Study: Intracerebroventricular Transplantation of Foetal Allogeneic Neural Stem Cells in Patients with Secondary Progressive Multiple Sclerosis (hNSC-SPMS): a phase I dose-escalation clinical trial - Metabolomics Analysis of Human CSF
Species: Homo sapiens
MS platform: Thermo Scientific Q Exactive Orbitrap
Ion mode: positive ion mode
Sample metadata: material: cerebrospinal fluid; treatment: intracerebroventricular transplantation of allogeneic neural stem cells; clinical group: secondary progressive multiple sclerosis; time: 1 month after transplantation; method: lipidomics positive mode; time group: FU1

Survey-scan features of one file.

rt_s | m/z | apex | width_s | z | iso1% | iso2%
72 | 265.0187 | 1.1e5 | 6 | - | - | -
72 | 273.0448 | 1.0e5 | 6 | - | - | -
72 | 272.0474 | 1.0e5 | 7 | - | - | -
72 | 344.0876 | 9.5e4 | 6 | - | - | -
72 | 447.1645 | 8.7e4 | 6 | - | - | -
72 | 327.1469 | 8.6e4 | 9 | - | - | -
72 | 273.0273 | 8.3e4 | 7 | - | - | -
72 | 286.0090 | 7.4e4 | 6 | - | - | -
72 | 268.0664 | 5.9e4 | 6 | - | - | -
72 | 247.0117 | 5.8e4 | 15 | - | - | -
72 | 597.2003 | 5.5e4 | 59 | - | - | -
72 | 310.0957 | 4.7e4 | 6 | - | - | -
72 | 671.2177 | 4.2e4 | 40 | - | - | -
72 | 437.2726 | 4.1e4 | 33 | - | - | -
73 | 266.0868 | 3.1e5 | 7 | - | - | -
73 | 266.9982 | 2.9e5 | 7 | - | - | -
73 | 152.0236 | 2.8e5 | 5 | - | - | -
73 | 284.0469 | 2.7e5 | 7 | - | - | -
73 | 169.0521 | 2.6e5 | 6 | - | - | -
73 | 415.0875 | 2.5e5 | 7 | - | - | -
73 | 192.0912 | 2.5e5 | 5 | - | - | -
73 | 153.0033 | 2.4e5 | 5 | - | - | -
73 | 230.9981 | 2.3e5 | 7 | - | - | -
73 | 270.0676 | 2.1e5 | 7 | - | - | -
73 | 303.0550 | 1.9e5 | 7 | - | - | -
73 | 153.0208 | 1.7e5 | 5 | - | - | -
73 | 133.0133 | 1.7e5 | 7 | - | - | -
73 | 177.1255 | 1.7e5 | 7 | - | - | -
73 | 449.0498 | 1.5e5 | 6 | - | - | -
73 | 194.0474 | 1.4e5 | 6 | - | - | -
73 | 170.1175 | 1.3e5 | 102 | - | - | -
73 | 134.6397 | 1.3e5 | 7 | - | - | -
73 | 147.0657 | 1.2e5 | 5 | - | - | -
73 | 345.0672 | 1.1e5 | 6 | - | - | -
73 | 487.0781 | 1.1e5 | 5 | - | - | -
73 | 235.1179 | 1.1e5 | 4 | - | - | -
73 | 171.0315 | 1.0e5 | 6 | - | - | -
73 | 345.1018 | 9.5e4 | 6 | - | - | -
73 | 291.0378 | 9.2e4 | 10 | - | - | -
73 | 185.0857 | 9.2e4 | 61 | - | - | -
73 | 438.6140 | 9.1e4 | 7 | - | - | -
73 | 333.1026 | 8.6e4 | 9 | - | - | -
73 | 178.4754 | 7.3e4 | 5 | - | - | -
73 | 203.0764 | 6.6e4 | 46 | - | - | -
73 | 291.0558 | 6.5e4 | 10 | - | - | -
73 | 176.9846 | 6.4e4 | 9 | - | - | -
73 | 173.1285 | 6.0e4 | 69 | - | - | -
73 | 128.1071 | 5.9e4 | 62 | - | - | -
73 | 375.0771 | 5.3e4 | 10 | - | - | -
73 | 177.1019 | 5.0e4 | 14 | - | - | -
73 | 521.1360 | 4.8e4 | 61 | - | - | -
73 | 183.0979 | 4.7e4 | 66 | - | - | -
73 | 201.0971 | 3.6e4 | 37 | - | - | -
74 | 435.0549 | 2.4e5 | 6 | 1 | 24 | -
74 | 161.0658 | 1.9e5 | 100 | - | - | -
74 | 473.0811 | 1.5e5 | 5 | - | - | -
74 | 533.1387 | 1.0e5 | 5 | - | - | -
74 | 455.2533 | 9.7e4 | 7 | - | - | -
74 | 237.0790 | 9.1e4 | 9 | - | - | -
74 | 308.1164 | 8.5e4 | 9 | - | - | -
74 | 361.0246 | 6.3e4 | 5 | - | - | -
74 | 461.2893 | 4.3e4 | 25 | - | - | -
74 | 421.0636 | 4.2e4 | 6 | - | - | -
74 | 642.2098 | 3.8e4 | 51 | - | - | -
74 | 206.1751 | 3.5e4 | 55 | - | - | -
75 | 373.2944 | 2.3e5 | 7 | 1 | 23 | -
75 | 411.2502 | 1.8e5 | 6 | - | - | -
75 | 390.3211 | 1.7e5 | 9 | - | - | -
75 | 361.0074 | 1.6e5 | 5 | - | - | -
75 | 431.3474 | 1.2e5 | 10 | - | - | -
75 | 397.2923 | 1.1e5 | 7 | - | - | -
75 | 339.2891 | 9.7e4 | 13 | - | - | -
75 | 304.2996 | 5.6e4 | 8 | - | - | -
75 | 558.1709 | 5.5e4 | 65 | - | - | -
75 | 154.0974 | 4.8e4 | 61 | - | - | -
75 | 201.0628 | 4.3e4 | 50 | - | - | -
75 | 489.2245 | 3.6e4 | 24 | - | - | -
77 | 326.0934 | 1.2e5 | 74 | - | - | -
77 | 226.1093 | 8.1e4 | 61 | - | - | -
77 | 200.9966 | 5.9e4 | 50 | - | - | -
77 | 330.0086 | 4.5e4 | 11 | - | - | -
77 | 256.0148 | 3.1e4 | 11 | - | - | -
78 | 367.0701 | 7.7e4 | 52 | - | - | -
78 | 199.0390 | 3.6e4 | 13 | - | - | -
78 | 348.0387 | 2.5e4 | 9 | - | - | -
79 | 328.3209 | 7.9e4 | 14 | - | - | -
79 | 313.1434 | 5.4e4 | 29 | - | - | -
79 | 349.0005 | 5.3e4 | 15 | - | - | -
79 | 249.1847 | 4.9e4 | 8 | - | - | -
79 | 431.0035 | 3.3e4 | 6 | - | - | -
79 | 284.9723 | 3.0e4 | 10 | - | - | -
80 | 389.0157 | 8.0e4 | 15 | - | - | -
80 | 411.0096 | 5.4e4 | 14 | - | - | -
80 | 248.0047 | 3.8e4 | 11 | - | - | -
80 | 209.1279 | 3.7e4 | 9 | - | - | -
80 | 281.9516 | 3.5e4 | 14 | - | - | -
80 | 239.1488 | 2.9e4 | 13 | - | - | -
80 | 144.0324 | 2.6e4 | 5 | - | - | -
80 | 130.1590 | 2.4e4 | 6 | - | - | -
82 | 486.0945 | 1.1e5 | 8 | - | - | -
82 | 575.1050 | 4.4e4 | 10 | - | - | -
82 | 202.0560 | 3.6e4 | 10 | - | - | -
82 | 204.9934 | 3.4e4 | 10 | - | - | -
83 | 496.3395 | 1.4e5 | 5 | - | - | -
83 | 191.1065 | 1.0e5 | 33 | - | - | -
83 | 314.3414 | 7.4e4 | 9 | - | - | -
83 | 182.0317 | 2.8e4 | 9 | - | - | -
84 | 335.1251 | 5.0e4 | 16 | - | - | -
84 | 286.0784 | 4.3e4 | 14 | - | - | -
84 | 221.0870 | 4.2e4 | 15 | - | - | -
84 | 269.2473 | 4.2e4 | 10 | - | - | -
84 | 156.1020 | 3.6e4 | 62 | - | - | -
84 | 186.0857 | 3.5e4 | 10 | - | - | -
84 | 183.0113 | 2.9e4 | 10 | - | - | -
84 | 593.1571 | 2.5e4 | 8 | - | - | -
85 | 539.1280 | 1.1e5 | 5 | - | - | -
85 | 264.1719 | 6.2e4 | 41 | - | - | -
85 | 301.1405 | 4.5e4 | 14 | - | - | -
85 | 262.1495 | 4.3e4 | 16 | - | - | -
85 | 218.1064 | 4.3e4 | 51 | - | - | -
85 | 328.0905 | 4.1e4 | 14 | - | - | -
85 | 199.0753 | 3.8e4 | 14 | - | - | -
85 | 368.0712 | 2.8e4 | 10 | - | - | -
85 | 369.0674 | 2.6e4 | 9 | - | - | -
87 | 399.2504 | 1.2e5 | 6 | - | - | -
87 | 522.3550 | 8.3e4 | 5 | - | - | -
87 | 279.1590 | 7.7e4 | 55 | - | - | -
87 | 218.0700 | 5.2e4 | 64 | - | - | -
87 | 179.0763 | 3.6e4 | 14 | - | - | -
87 | 505.0860 | 3.6e4 | 13 | - | - | -
88 | 521.1181 | 2.6e5 | 5 | 1 | 45 | -
88 | 209.1169 | 2.4e5 | 37 | - | - | -
88 | 447.0989 | 2.3e5 | 10 | 1 | 34 | 19
88 | 561.1102 | 2.2e5 | 6 | 1 | 46 | -
88 | 487.0927 | 1.9e5 | 6 | 1 | 33 | 22
88 | 597.1803 | 1.7e5 | 5 | 1 | 54 | 41
88 | 465.1097 | 1.3e5 | 6 | - | - | -
88 | 577.0841 | 1.1e5 | 5 | - | - | -
88 | 326.3781 | 1.0e5 | 9 | - | - | -
88 | 482.1360 | 9.0e4 | 5 | - | - | -
88 | 503.0656 | 6.5e4 | 8 | - | - | -
88 | 265.1680 | 5.6e4 | 37 | - | - | -
88 | 346.1258 | 4.9e4 | 30 | - | - | -
88 | 305.1092 | 4.1e4 | 15 | - | - | -
88 | 467.2619 | 3.8e4 | 16 | - | - | -
88 | 260.0802 | 3.5e4 | 13 | - | - | -
88 | 290.2687 | 3.1e4 | 14 | - | - | -
88 | 569.1919 | 2.8e4 | 10 | - | - | -
89 | 285.2423 | 2.7e5 | 5 | - | - | -
89 | 618.1004 | 2.1e5 | 7 | 1 | 46 | -
89 | 385.2431 | 1.7e5 | 5 | - | - | -
89 | 303.2526 | 1.7e5 | 6 | - | - | -
89 | 526.3157 | 8.0e4 | 24 | - | - | -
89 | 361.1018 | 4.8e4 | 15 | - | - | -
89 | 187.1441 | 4.3e4 | 64 | - | - | -
89 | 203.0877 | 3.7e4 | 36 | - | - | -
89 | 403.2321 | 3.1e4 | 9 | - | - | -
92 | 632.1531 | 1.5e5 | 5 | 1 | 56 | -
92 | 153.0031 | 1.2e5 | 7 | - | - | -
92 | 331.1225 | 7.2e4 | 11 | - | - | -
92 | 140.9856 | 5.8e4 | 89 | - | - | -
92 | 225.1596 | 5.4e4 | 82 | - | - | -
92 | 475.0946 | 4.1e4 | 10 | - | - | -
93 | 303.0547 | 3.1e5 | 8 | - | - | -
93 | 243.0709 | 2.9e5 | 5 | - | - | -
93 | 271.0654 | 1.9e5 | 10 | - | - | -
93 | 265.0186 | 1.5e5 | 5 | - | - | -
93 | 463.4062 | 1.2e5 | 5 | - | - | -
93 | 382.1347 | 1.1e5 | 8 | - | - | -
93 | 176.9848 | 9.9e4 | 7 | - | - | -
93 | 147.0625 | 9.2e4 | 7 | - | - | -
93 | 632.1905 | 7.9e4 | 35 | - | - | -
93 | 479.3194 | 7.4e4 | 42 | - | - | -
93 | 205.0858 | 4.4e4 | 48 | - | - | -
94 | 153.0033 | 3.1e5 | 6 | - | - | -
94 | 345.1015 | 3.1e5 | 5 | - | - | -
94 | 192.9798 | 3.0e5 | 8 | - | - | -
94 | 177.1254 | 2.9e5 | 8 | - | - | -
94 | 193.0502 | 2.8e5 | 6 | - | - | -
94 | 170.0341 | 2.7e5 | 8 | - | - | -
94 | 289.0757 | 2.7e5 | 8 | - | - | -
94 | 308.0256 | 2.5e5 | 7 | - | - | -
94 | 253.0162 | 2.5e5 | 7 | - | - | -
94 | 268.0882 | 2.4e5 | 6 | - | - | -
94 | 254.0139 | 2.4e5 | 7 | - | - | -
94 | 235.1178 | 2.2e5 | 6 | - | - | -
94 | 125.1002 | 2.1e5 | 10 | - | - | -
94 | 359.0630 | 2.1e5 | 7 | - | - | -
94 | 134.6395 | 2.0e5 | 10 | - | - | -
94 | 253.9963 | 1.9e5 | 7 | - | - | -
94 | 345.0671 | 1.8e5 | 8 | - | - | -
94 | 272.0476 | 1.7e5 | 5 | - | - | -
94 | 418.1244 | 1.6e5 | 10 | - | - | -
94 | 290.0580 | 1.5e5 | 10 | - | - | -
94 | 248.9879 | 1.5e5 | 8 | - | - | -
94 | 208.0399 | 1.5e5 | 8 | - | - | -
94 | 438.6131 | 1.5e5 | 6 | - | - | -
94 | 329.0354 | 1.4e5 | 7 | - | - | -
94 | 269.9775 | 1.4e5 | 7 | - | - | -
94 | 267.9979 | 1.4e5 | 7 | - | - | -
94 | 339.0927 | 1.2e5 | 6 | - | - | -
94 | 206.0439 | 1.2e5 | 6 | - | - | -
94 | 247.0118 | 1.2e5 | 8 | - | - | -
94 | 178.4752 | 1.1e5 | 7 | - | - | -
94 | 234.0068 | 1.0e5 | 6 | - | - | -
94 | 194.0706 | 1.0e5 | 8 | - | - | -
94 | 177.1016 | 9.9e4 | 8 | - | - | -
94 | 273.0448 | 8.7e4 | 7 | - | - | -
94 | 150.7312 | 8.2e4 | 5 | - | - | -
94 | 134.0211 | 8.0e4 | 5 | - | - | -
94 | 419.2618 | 6.6e4 | 44 | - | - | -
94 | 176.0192 | 6.1e4 | 6 | - | - | -
94 | 324.9855 | 6.1e4 | 11 | - | - | -
94 | 377.1956 | 5.3e4 | 30 | - | - | -
95 | 270.0679 | 2.6e5 | 8 | - | - | -
95 | 252.1483 | 2.5e5 | 7 | - | - | -
95 | 473.0998 | 2.1e5 | 6 | - | - | -
95 | 415.0873 | 2.0e5 | 15 | - | - | -
95 | 295.1754 | 1.5e5 | 8 | - | - | -
95 | 339.2890 | 1.4e5 | 16 | - | - | -
95 | 401.1660 | 1.1e5 | 10 | - | - | -
95 | 344.0876 | 1.1e5 | 8 | - | - | -
95 | 143.0551 | 1.1e5 | 93 | - | - | -
95 | 291.0380 | 8.7e4 | 11 | - | - | -
95 | 345.0850 | 7.8e4 | 11 | - | - | -
95 | 333.0850 | 7.6e4 | 11 | - | - | -
95 | 522.2040 | 7.1e4 | 11 | - | - | -
95 | 434.0637 | 5.8e4 | 12 | - | - | -
95 | 670.2184 | 5.7e4 | 76 | - | - | -
95 | 417.1075 | 5.5e4 | 15 | - | - | -
95 | 146.1175 | 4.8e4 | 31 | - | - | -
96 | 357.0499 | 3.0e5 | 16 | 1 | 19 | -
96 | 357.2998 | 2.6e5 | 15 | 1 | 26 | -
96 | 140.0018 | 2.1e5 | 90 | - | - | -
96 | 435.0554 | 2.0e5 | 6 | - | - | -
96 | 382.0438 | 1.9e5 | 10 | - | - | -
96 | 473.0815 | 1.7e5 | 8 | - | - | -
96 | 255.1077 | 1.5e5 | 15 | - | - | -
96 | 375.0773 | 1.2e5 | 15 | - | - | -
96 | 191.0554 | 1.1e5 | 7 | - | - | -
96 | 308.1161 | 8.6e4 | 17 | - | - | -
96 | 167.1542 | 6.2e4 | 33 | - | - | -
96 | 255.2316 | 5.5e4 | 40 | - | - | -
98 | 373.2944 | 2.7e5 | 13 | - | - | -
98 | 361.0073 | 2.2e5 | 6 | - | - | -
98 | 238.0782 | 2.0e5 | 4 | - | - | -
98 | 390.3207 | 1.8e5 | 7 | - | - | -
98 | 448.1849 | 1.5e5 | 5 | - | - | -
98 | 239.0759 | 1.3e5 | 4 | - | - | -
98 | 326.9652 | 1.3e5 | 11 | - | - | -
98 | 374.0792 | 1.2e5 | 12 | - | - | -
98 | 411.2503 | 1.1e5 | 11 | - | - | -
98 | 489.0576 | 1.1e5 | 5 | - | - | -
98 | 397.2927 | 1.1e5 | 16 | - | - | -
98 | 361.0247 | 1.1e5 | 13 | - | - | -
98 | 249.0631 | 1.0e5 | 5 | - | - | -
98 | 471.0602 | 1.0e5 | 9 | - | - | -
98 | 265.2522 | 9.4e4 | 16 | - | - | -
98 | 158.9724 | 7.1e4 | 16 | - | - | -
98 | 367.0701 | 5.5e4 | 12 | - | - | -
98 | 375.0594 | 5.1e4 | 5 | - | - | -
98 | 423.2138 | 5.1e4 | 11 | - | - | -
99 | 589.3266 | 1.9e5 | 4 | - | - | -
99 | 416.0365 | 9.8e4 | 18 | - | - | -
99 | 704.2116 | 9.5e4 | 77 | - | - | -
99 | 418.2220 | 5.3e4 | 9 | - | - | -
100 | 669.2206 | 1.2e5 | 78 | - | - | -
100 | 482.1361 | 1.0e5 | 10 | - | - | -
100 | 332.3310 | 8.5e4 | 10 | - | - | -
100 | 218.0698 | 5.2e4 | 16 | - | - | -
100 | 201.0628 | 3.9e4 | 11 | - | - | -
100 | 305.1095 | 3.8e4 | 7 | - | - | -
101 | 342.0718 | 5.8e4 | 9 | - | - | -
101 | 344.9843 | 4.9e4 | 6 | - | - | -
101 | 279.1478 | 4.9e4 | 10 | - | - | -
101 | 297.2221 | 4.2e4 | 10 | - | - | -
101 | 204.0899 | 4.2e4 | 7 | - | - | -
103 | 387.3099 | 2.2e5 | 5 | - | - | -
103 | 613.1457 | 1.1e5 | 5 | - | - | -
103 | 206.0274 | 5.5e4 | 11 | - | - | -
103 | 186.9953 | 4.8e4 | 5 | - | - | -
103 | 241.0358 | 4.1e4 | 7 | - | - | -
103 | 556.4420 | 3.9e4 | 9 | - | - | -
104 | 635.1285 | 2.5e5 | 5 | 1 | 59 | 39
104 | 595.1365 | 1.6e5 | 7 | 1 | 57 | -
104 | 651.1023 | 1.2e5 | 5 | 1 | 51 | -
104 | 542.1025 | 1.1e5 | 5 | - | - | -
104 | 329.0066 | 9.2e4 | 15 | - | - | -
104 | 262.9814 | 8.4e4 | 15 | - | - | -
104 | 403.2324 | 7.4e4 | 12 | - | - | -
104 | 389.0149 | 4.4e4 | 7 | - | - | -
105 | 447.0997 | 1.9e5 | 10 | 1 | 33 | -
105 | 200.9965 | 7.5e4 | 15 | - | - | -
105 | 598.1815 | 6.2e4 | 10 | - | - | -
106 | 496.3397 | 1.6e5 | 9 | - | - | -
106 | 314.3414 | 1.5e5 | 10 | - | - | -
106 | 539.1281 | 1.5e5 | 5 | - | - | -
106 | 561.1094 | 1.4e5 | 5 | - | - | -
106 | 597.1807 | 9.9e4 | 7 | - | - | -
106 | 354.3357 | 6.1e4 | 5 | - | - | -
106 | 128.1070 | 5.3e4 | 16 | - | - | -
106 | 180.9783 | 3.6e4 | 7 | - | - | -
108 | 413.2747 | 2.8e5 | 6 | - | - | -
108 | 265.1677 | 6.6e4 | 14 | - | - | -
108 | 139.1228 | 4.0e4 | 10 | - | - | -
109 | 370.8982 | 2.9e5 | 10 | - | - | -
109 | 267.9977 | 2.5e5 | 12 | - | - | -
109 | 248.9880 | 1.6e5 | 10 | - | - | -
109 | 169.1697 | 4.9e4 | 11 | - | - | -
110 | 342.0542 | 1.5e5 | 10 | - | - | -
110 | 375.0769 | 1.3e5 | 38 | - | - | -
110 | 326.3783 | 1.3e5 | 9 | - | - | -
110 | 522.3555 | 1.2e5 | 5 | - | - | -
110 | 339.0390 | 1.2e5 | 7 | - | - | -
110 | 195.1225 | 7.9e4 | 45 | - | - | -
110 | 171.1491 | 6.0e4 | 83 | - | - | -
111 | 422.1336 | 2.4e5 | 10 | - | - | -
111 | 633.1522 | 1.7e5 | 11 | - | - | -
111 | 705.2105 | 8.0e4 | 23 | - | - | -
111 | 218.0319 | 4.4e4 | 9 | - | - | -
112 | 325.2350 | 2.6e5 | 11 | - | - | -
112 | 385.2432 | 2.4e5 | 7 | - | - | -
112 | 632.1532 | 2.1e5 | 5 | - | - | -
112 | 303.2527 | 1.6e5 | 8 | - | - | -
112 | 526.4316 | 8.9e4 | 13 | - | - | -
112 | 211.1440 | 6.6e4 | 84 | - | - | -
114 | 192.9795 | 3.0e5 | 7 | - | - | -
114 | 303.0549 | 2.8e5 | 7 | - | - | -
114 | 266.0867 | 2.4e5 | 12 | - | - | -
114 | 308.0256 | 2.3e5 | 12 | - | - | -
114 | 230.9981 | 2.2e5 | 8 | - | - | -
114 | 153.0032 | 2.1e5 | 6 | - | - | -
114 | 171.0313 | 1.9e5 | 8 | - | - | -
114 | 208.0399 | 1.9e5 | 7 | - | - | -
114 | 194.0298 | 1.8e5 | 6 | - | - | -
114 | 193.0501 | 1.8e5 | 7 | - | - | -
114 | 329.0353 | 1.7e5 | 12 | - | - | -
114 | 147.0624 | 1.7e5 | 15 | - | - | -
114 | 253.0165 | 1.7e5 | 10 | - | - | -
114 | 324.9856 | 1.6e5 | 12 | - | - | -
114 | 271.0657 | 1.6e5 | 16 | - | - | -
114 | 462.8497 | 1.5e5 | 6 | - | - | -
114 | 170.0341 | 1.4e5 | 6 | - | - | -
114 | 235.1178 | 1.3e5 | 5 | - | - | -
114 | 438.6138 | 1.2e5 | 5 | - | - | -
114 | 286.0090 | 1.1e5 | 11 | - | - | -
114 | 248.9822 | 1.1e5 | 10 | - | - | -
114 | 270.9748 | 1.1e5 | 11 | - | - | -
114 | 221.0844 | 1.1e5 | 13 | - | - | -
114 | 327.1470 | 9.0e4 | 18 | - | - | -
114 | 520.0492 | 6.6e4 | 6 | - | - | -
115 | 252.1482 | 2.7e5 | 7 | - | - | -
115 | 288.0790 | 2.6e5 | 7 | - | - | -
115 | 133.0133 | 2.5e5 | 7 | - | - | -
115 | 152.0235 | 2.2e5 | 7 | - | - | -
115 | 252.0348 | 2.1e5 | 11 | - | - | -
115 | 177.1252 | 2.1e5 | 7 | - | - | -
115 | 265.0182 | 1.9e5 | 7 | - | - | -
115 | 230.9805 | 1.8e5 | 11 | - | - | -
115 | 357.0494 | 1.8e5 | 34 | - | - | -
115 | 134.6393 | 1.8e5 | 7 | - | - | -
115 | 345.0672 | 1.7e5 | 12 | - | - | -
115 | 181.0709 | 1.7e5 | 5 | - | - | -
115 | 433.0840 | 1.6e5 | 9 | - | - | -
115 | 295.1750 | 1.6e5 | 5 | - | - | -
115 | 344.0874 | 1.5e5 | 7 | - | - | -
115 | 269.9776 | 1.3e5 | 5 | - | - | -
115 | 327.0565 | 1.2e5 | 17 | - | - | -
115 | 178.4753 | 1.0e5 | 6 | - | - | -
115 | 345.1012 | 1.0e5 | 5 | - | - | -
115 | 176.9848 | 8.5e4 | 8 | - | - | -
115 | 177.1015 | 6.6e4 | 5 | - | - | -
116 | 522.2042 | 2.5e5 | 6 | - | - | -
116 | 374.0790 | 1.9e5 | 12 | - | - | -
116 | 289.0760 | 1.6e5 | 12 | - | - | -
116 | 270.0683 | 1.4e5 | 12 | - | - | -
116 | 463.4064 | 1.3e5 | 7 | - | - | -
116 | 482.4043 | 1.1e5 | 18 | - | - | -
116 | 159.0327 | 1.1e5 | 42 | - | - | -
116 | 153.0208 | 1.1e5 | 7 | - | - | -
116 | 254.0141 | 1.0e5 | 11 | - | - | -
116 | 163.0604 | 7.7e4 | 7 | - | - | -
116 | 158.1174 | 5.7e4 | 17 | - | - | -
117 | 709.1472 | 2.7e5 | 5 | - | - | -
117 | 725.1208 | 1.8e5 | 4 | - | - | -
119 | 326.9645 | 3.1e5 | 6 | - | - | -
119 | 523.0690 | 2.6e5 | 5 | - | - | -
119 | 360.0274 | 2.5e5 | 9 | - | - | -
119 | 342.0168 | 1.9e5 | 11 | - | - | -
119 | 361.0250 | 1.9e5 | 11 | - | - | -
119 | 343.0137 | 1.7e5 | 6 | - | - | -
119 | 344.9766 | 1.6e5 | 6 | - | - | -
119 | 419.0849 | 1.2e5 | 6 | - | - | -
119 | 354.2842 | 1.1e5 | 33 | - | - | -
119 | 438.3785 | 9.8e4 | 15 | - | - | -
119 | 437.2717 | 9.1e4 | 10 | - | - | -
119 | 361.0070 | 9.0e4 | 6 | - | - | -
120 | 491.1253 | 2.0e5 | 7 | 1 | 35 | -
120 | 238.0782 | 2.0e5 | 10 | - | - | -
120 | 589.3273 | 1.9e5 | 7 | - | - | -
